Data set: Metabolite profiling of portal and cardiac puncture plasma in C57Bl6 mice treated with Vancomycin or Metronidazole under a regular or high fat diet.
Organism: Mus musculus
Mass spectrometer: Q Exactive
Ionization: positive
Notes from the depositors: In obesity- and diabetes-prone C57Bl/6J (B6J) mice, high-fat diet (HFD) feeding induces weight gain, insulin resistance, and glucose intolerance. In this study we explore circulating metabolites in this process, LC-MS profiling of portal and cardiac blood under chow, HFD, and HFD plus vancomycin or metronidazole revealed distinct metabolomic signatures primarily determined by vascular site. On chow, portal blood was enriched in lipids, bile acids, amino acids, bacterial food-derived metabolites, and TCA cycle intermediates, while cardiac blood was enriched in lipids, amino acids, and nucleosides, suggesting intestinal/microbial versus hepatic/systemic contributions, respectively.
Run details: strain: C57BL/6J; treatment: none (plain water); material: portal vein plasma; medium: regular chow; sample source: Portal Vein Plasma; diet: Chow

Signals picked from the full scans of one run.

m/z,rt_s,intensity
617.175,247,9.3e5
342.246,247,3.6e5
670.119,247,2.9e5
203.076,247,2.0e5
481.793,248,4.1e5
664.156,248,2.9e5
496.764,248,2.3e5
141.998,248,1.9e5
748.223,248,1.0e6
115.046,248,3.6e5
498.762,248,2.4e5
400.288,248,2.1e5
717.158,248,3.1e5
128.106,248,1.9e5
248.163,249,2.0e5
484.785,249,1.2e6
478.792,249,1.4e6
279.132,249,6.5e5
115.045,249,4.2e5
162.054,249,4.0e5
240.179,249,2.0e5
369.349,249,2.0e5
74.096,250,1.5e6
510.203,250,3.2e5
483.791,250,3.4e5
360.066,251,3.1e5
274.126,251,2.4e5
231.071,251,2.3e5
155.042,251,1.7e6
178.118,251,1.6e6
134.057,251,9.5e5
265.112,251,9.3e5
116.046,251,5.2e5
441.327,251,5.0e5
184.059,251,8.8e5
72.044,251,2.9e5
74.096,252,1.9e6
135.064,252,7.7e5
73.039,252,4.9e5
479.830,252,2.7e6
115.046,252,4.2e5
115.046,252,3.6e5
476.838,253,7.6e5
478.836,253,7.5e5
474.840,253,3.0e5
98.023,253,1.9e5
116.053,253,3.0e6
267.057,253,2.7e6
287.108,253,1.4e6
295.126,253,4.6e5
146.055,253,2.6e5
528.389,253,2.3e5
158.080,253,1.5e6
204.085,253,1.1e6
470.348,253,4.4e5
499.368,253,3.4e5
480.833,253,2.7e5
194.065,253,9.5e5
503.865,253,5.2e5
507.861,253,2.0e5
176.091,254,5.0e5
505.864,254,4.4e5
212.112,254,2.4e5
202.070,254,3.8e5
393.048,254,3.7e5
180.101,254,3.1e5
74.096,254,2.0e6
212.148,254,4.0e5
247.116,255,3.6e5
450.045,255,3.0e5
104.045,255,2.5e5
89.059,255,2.3e5
212.076,255,2.0e5
159.028,255,2.4e6
497.057,255,6.0e5
719.052,255,3.8e5
113.023,255,2.8e5
85.039,255,2.4e5
234.132,255,2.1e5
169.035,255,1.9e6
446.051,255,1.1e6
282.153,255,8.8e5
717.055,255,7.9e5
499.054,255,7.6e5
448.048,255,7.1e5
198.075,255,6.3e5
501.051,255,5.8e5
144.065,255,4.8e5
164.037,255,4.6e5
133.085,255,3.1e5
216.085,255,2.8e6
711.063,255,1.5e6
709.066,255,7.8e5
310.183,255,7.7e5
248.093,255,6.3e5
218.065,255,5.8e5
179.044,255,5.1e5
95.012,255,3.5e5
123.007,255,2.3e5
177.038,256,1.1e6
217.103,256,5.9e5
495.060,256,2.1e5
397.924,256,5.7e5
399.922,256,2.8e5
395.045,256,2.3e5
154.060,256,6.6e5
286.101,256,3.9e5
287.042,256,3.4e5
200.054,256,2.5e5
170.080,256,2.3e5
126.054,256,1.9e5
264.088,257,4.4e5
85.028,257,6.2e5
283.048,257,3.5e5
209.054,257,2.0e6
713.061,257,1.8e6
186.075,257,9.8e5
336.050,257,9.0e5
155.044,257,7.5e5
285.045,257,5.6e5
342.042,257,5.2e5
391.051,257,4.2e5
168.065,257,3.9e5
250.986,257,2.8e5
395.926,258,2.9e5
179.040,259,5.1e5
707.069,259,2.2e5
338.047,259,1.6e6
715.058,259,1.4e6
138.054,259,1.4e6
340.045,259,1.3e6
444.054,259,1.0e6
442.057,259,4.2e5
242.064,259,2.4e5
152.070,259,2.4e5
503.048,260,2.8e5
166.085,260,2.0e5
552.057,260,2.4e5
286.074,260,6.0e5
389.054,260,1.9e5
100.075,261,4.2e5
283.173,261,2.7e5
714.058,261,2.1e5
173.066,261,2.2e6
158.044,261,1.1e6
463.340,261,5.3e5
177.042,261,4.9e5
266.127,261,2.6e5
550.402,261,2.4e5
176.054,262,1.8e6
118.086,262,4.6e5
366.209,262,2.0e5
492.361,262,4.9e5
186.061,262,3.7e5
434.319,262,3.9e5
521.382,262,3.6e5
210.061,263,1.7e6
153.040,263,3.0e6
130.060,263,9.5e5
170.032,263,4.6e5
222.147,263,2.8e5
113.034,263,2.3e5
712.061,263,2.0e5
171.039,263,1.8e5
463.841,263,2.8e5
521.883,263,2.4e5
434.821,263,2.0e5
173.066,264,2.9e6
285.081,264,1.9e6
127.111,264,1.7e6
263.101,264,3.8e5
270.189,264,2.7e5
154.043,264,1.9e5
130.158,265,1.4e6
302.069,265,6.2e5
102.066,265,7.5e5
253.163,265,6.2e5
261.088,265,3.0e5
141.040,265,1.9e5
74.096,265,2.7e6
311.204,265,2.0e5
328.230,266,3.7e5
553.055,266,1.8e5
102.066,268,1.8e6
93.036,268,2.0e6
121.071,268,2.0e6
386.272,268,2.5e5
274.120,268,3.9e5
474.203,268,3.4e5
74.096,269,2.7e6
239.116,271,5.8e5
143.153,271,2.7e5
376.121,271,2.6e5
130.049,272,1.5e6
302.069,272,5.7e5
550.626,272,2.2e5
572.414,272,2.2e5
543.395,272,3.7e5
164.037,272,2.0e5
514.374,273,4.3e5
188.091,273,3.0e5
144.981,273,4.0e5
485.353,273,4.8e5
146.980,274,2.6e5
456.332,275,4.0e5
427.311,275,1.9e5
134.044,275,5.7e5
162.075,275,3.5e5
191.073,275,2.7e5
100.111,276,2.0e5
233.040,276,2.0e5
228.106,276,2.2e5
172.059,277,8.7e5
83.060,277,7.5e5
145.049,277,5.4e5
148.060,277,3.6e5
210.096,277,2.9e5
222.015,277,2.3e5
122.096,277,2.2e5
130.158,277,2.5e6
130.049,277,2.4e6
275.068,277,7.2e5
220.018,277,6.7e5
211.070,277,3.0e5
515.312,277,2.5e5
594.428,277,2.2e5
171.185,277,3.3e5
97.028,277,2.5e5
140.106,278,4.8e5
332.329,278,1.0e6
137.045,278,6.1e5
118.049,278,4.3e5
304.297,279,1.6e6
102.127,279,8.8e5
285.088,279,3.9e5
186.221,279,3.4e5
76.039,279,3.0e5
228.267,279,2.3e5
262.072,279,2.1e5
203.052,279,1.8e5
180.086,279,7.4e5
127.038,279,4.6e5
81.017,279,3.9e5
276.072,279,3.5e5
139.122,279,3.0e5
565.407,279,2.7e5
131.162,279,2.6e5
244.062,279,2.7e6
248.093,279,3.0e5
496.270,280,1.4e6
262.178,280,4.8e5
163.059,280,3.5e5
536.387,280,2.8e5
368.422,280,2.0e5
261.129,280,2.4e5
131.070,280,2.8e5
130.158,280,2.8e6
126.021,281,2.9e6
385.271,281,2.5e5
198.042,281,4.8e5
154.016,281,2.7e5
214.037,281,1.9e5
482.292,281,1.5e6
184.026,281,4.3e5
339.287,281,2.8e5
522.283,281,2.4e5
531.307,281,2.6e6
500.301,281,2.3e6
517.327,281,2.2e6
514.280,281,2.0e6
462.264,281,1.9e6
226.036,281,9.0e5
478.259,281,3.0e5
208.026,281,2.7e5
344.225,281,2.7e5
536.262,281,2.4e5
497.301,281,2.1e5
139.053,282,4.9e5
337.271,282,3.7e5
128.017,282,2.7e5
538.277,282,7.5e5
282.277,282,5.8e5
561.352,282,1.3e6
204.048,282,8.2e5
159.938,282,5.5e5
159.998,284,4.0e5
377.142,284,3.8e5
157.040,284,2.1e6
160.033,284,1.5e6
322.140,284,1.3e6
697.203,284,1.2e6
284.205,284,8.9e5
139.053,284,5.0e5
259.073,285,2.0e6
256.173,285,1.1e6
239.147,285,2.1e6
639.772,285,9.3e5
159.881,285,3.6e5
159.940,286,1.0e6
161.026,286,1.0e6
639.766,286,8.3e5
240.179,286,1.0e6
218.047,287,4.4e5
533.322,288,2.0e6
101.003,288,1.5e6
408.216,288,4.9e5
516.296,288,2.7e6
159.038,288,1.4e6
481.278,288,9.5e5
616.170,289,1.0e6
83.016,289,9.2e5
158.041,289,5.2e5
79.012,289,2.9e6
151.061,290,4.5e5
204.048,290,3.4e5
391.098,290,1.1e6
215.138,290,8.6e5
161.026,290,4.2e5
157.027,291,1.4e6
617.173,291,7.9e5
159.999,291,2.9e5
157.041,291,1.2e6
159.882,292,2.6e5
204.055,292,1.2e6
639.760,292,6.0e5
383.113,292,3.2e5
122.043,293,2.1e5
159.027,293,2.4e6
164.037,293,3.0e5
694.184,293,2.2e5
159.940,294,4.8e5
162.075,295,1.0e6
366.099,295,6.1e5
387.065,295,1.3e6
138.042,295,5.3e5
386.144,295,4.4e5
139.053,295,3.8e5
163.059,295,2.1e6
482.282,296,3.9e5
256.174,296,2.0e5
539.281,296,6.1e5
81.025,296,3.0e6
535.329,296,1.0e6
144.065,297,4.8e5
259.102,297,2.9e5
130.049,297,4.0e5
137.026,298,4.2e5
538.278,298,2.0e6
271.090,298,1.7e6
146.052,298,2.7e5
85.028,299,2.9e6
136.039,299,1.6e6
204.055,299,1.5e6
290.074,299,2.5e5
81.025,299,1.7e6
383.113,299,3.4e5
378.083,299,5.7e5
177.065,299,5.1e5
109.028,299,5.0e5
269.086,299,4.2e5
155.052,299,3.4e5
365.103,299,3.1e5
136.039,299,2.3e6
127.038,299,1.9e6
97.028,299,1.6e6
244.077,299,9.2e5
651.530,299,8.8e5
360.147,299,7.0e5
344.080,299,6.0e5
275.991,299,4.6e5
609.431,299,3.3e5
169.027,299,2.1e5
205.081,300,3.9e5
186.075,300,3.3e5
205.056,300,2.8e5
126.021,300,1.9e5
79.011,300,6.5e5
325.110,300,3.4e5
159.941,300,2.1e5
694.184,300,1.9e5
617.175,300,2.4e5
625.514,300,1.3e6
652.533,300,4.6e5
204.086,300,3.8e5
227.149,301,4.2e5
623.498,301,3.7e5
580.913,301,2.0e5
613.514,301,2.6e5
244.153,302,5.4e5
99.043,303,3.9e5
551.392,303,3.9e5
538.278,303,3.7e5
81.025,303,8.0e5
481.278,303,5.8e5
141.000,303,4.1e5
117.054,303,1.4e6
630.549,303,5.5e5
182.055,303,2.0e5
532.366,303,1.8e5
597.484,303,3.1e5
